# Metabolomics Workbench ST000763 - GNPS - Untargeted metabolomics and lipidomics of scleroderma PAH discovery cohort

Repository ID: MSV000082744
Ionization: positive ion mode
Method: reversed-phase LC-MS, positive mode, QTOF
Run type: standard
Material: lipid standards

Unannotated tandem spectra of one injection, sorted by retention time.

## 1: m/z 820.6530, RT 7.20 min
184.0733/124;
580.5386/85;
721.5560/71;
762.5995/999;
820.6536/217

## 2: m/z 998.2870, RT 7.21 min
266.9989/45;
281.0490/96;
341.0154/96;
355.0683/149;
371.0990/236;
429.0922/221;
445.1056/70;
445.1234/166;
963.2315/84;
998.2890/999

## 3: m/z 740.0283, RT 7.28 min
543.1871/22;
579.5121/65;
579.5383/230;
580.5264/150;
580.5597/111;
586.2100/57;
586.2360/94;
587.2291/80;
599.1921/101;
740.0312/999

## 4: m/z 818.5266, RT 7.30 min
445.2046/72;
715.4590/158;
758.4998/999;
818.5226/342

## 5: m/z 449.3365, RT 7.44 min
59.0622/522;
88.1083/58;
350.3483/33;
449.3383/999

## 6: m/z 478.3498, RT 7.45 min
88.0772/273;
88.1130/999;
478.3450/269

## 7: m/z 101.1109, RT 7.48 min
55.0573/171;
56.0605/300;
59.0634/226;
83.0840/26;
84.0898/366;
101.1113/999

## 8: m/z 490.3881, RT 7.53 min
100.1123/803;
149.0205/39;
490.3944/999

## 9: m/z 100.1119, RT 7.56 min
53.0427/43;
55.0577/999;
83.0875/751;
100.1143/795

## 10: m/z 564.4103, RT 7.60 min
120.9790/263;
361.1871/617;
361.2003/260;
547.3193/240;
547.3765/999;
547.3992/559

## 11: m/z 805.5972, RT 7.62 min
143.1546/999;
451.2280/70;
716.4576/89;
743.4774/196;
743.4911/90;
745.4570/378;
745.4963/106;
745.5104/136;
751.4730/91;
805.6025/695

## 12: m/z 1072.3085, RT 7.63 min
281.0481/39;
341.0203/35;
355.0696/107;
371.1014/196;
429.0855/78;
445.1247/111;
503.1176/23;
519.1315/37;
1037.2919/126;
1072.3030/999

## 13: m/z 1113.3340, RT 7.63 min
59.0645/53;
1113.3373/999

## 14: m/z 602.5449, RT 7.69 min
88.0781/65;
88.1139/96;
357.2914/41;
412.3438/74;
413.3375/118;
440.3788/61;
441.3867/75;
602.5380/999

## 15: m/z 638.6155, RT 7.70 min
59.0629/140;
100.1097/61;
283.2763/51;
638.6210/999

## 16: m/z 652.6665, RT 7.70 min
88.1126/139;
100.1101/61;
264.2651/62;
281.2998/38;
517.5073/52;
535.5278/371;
565.5377/55;
565.5609/191;
565.5778/36;
652.6721/999

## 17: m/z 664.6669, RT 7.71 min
310.3087/237;
439.2140/192;
440.2032/210;
495.2624/432;
496.2664/727;
552.3291/585;
565.5632/713;
608.3936/999;
629.5379/988;
664.6705/808

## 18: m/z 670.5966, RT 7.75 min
88.0766/61;
88.1149/342;
670.5961/999

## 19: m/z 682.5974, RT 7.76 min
83.0894/14;
100.1130/193;
497.2696/10;
553.3337/35;
609.3948/20;
665.4587/114;
682.5958/999

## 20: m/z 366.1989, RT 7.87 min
88.1120/387;
201.0459/124;
201.0579/90;
245.8902/99;
245.9221/99;
266.1411/103;
279.0922/999;
296.9230/109;
366.1947/788

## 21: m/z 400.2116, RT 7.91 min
88.0777/198;
88.1132/735;
100.1105/120;
220.9132/134;
220.9205/224;
271.1584/198;
295.9519/155;
321.8766/162;
339.9326/166;
339.9697/999

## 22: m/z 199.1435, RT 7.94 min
57.9402/47;
98.9657/191;
98.9769/258;
116.9512/73;
157.9745/999

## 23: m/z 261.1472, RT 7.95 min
98.9752/999;
99.9780/103;
99.9855/91;
141.0013/122;
158.9987/317;
159.0264/180;
160.0000/58;
178.0505/91;
200.0607/129;
201.0531/97

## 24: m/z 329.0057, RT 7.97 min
98.9854/999;
174.9916/225;
250.9964/63;
251.0076/95;
252.9981/707;
329.0047/824

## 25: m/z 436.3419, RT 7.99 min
149.0237/324;
167.0392/62;
263.0724/24;
271.9771/112;
271.9923/24;
279.1546/73;
315.9674/52;
377.0570/84;
391.2878/392;
436.3376/999

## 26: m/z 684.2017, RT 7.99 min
147.0650/15;
207.0327/31;
221.0846/44;
266.9973/21;
281.0522/38;
341.0175/189;
355.0696/118;
400.9819/31;
429.0874/250;
684.1991/999

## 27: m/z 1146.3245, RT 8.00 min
281.0499/32;
355.0711/129;
369.1321/37;
371.0976/163;
429.0941/97;
445.1128/64;
445.1363/46;
503.1143/75;
1095.2286/57;
1146.3270/999

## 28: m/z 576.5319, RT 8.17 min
102.1281/43;
133.0848/28;
177.1223/32;
277.2213/160;
413.2664/50;
447.2474/52;
559.2794/58;
559.3861/285;
559.4146/43;
576.5337/999

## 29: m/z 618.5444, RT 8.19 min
88.0734/898;
88.0819/390;
88.1106/195;
88.1172/273;
113.0635/177;
577.3387/999

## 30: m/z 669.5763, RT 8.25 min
59.0625/105;
669.5743/999
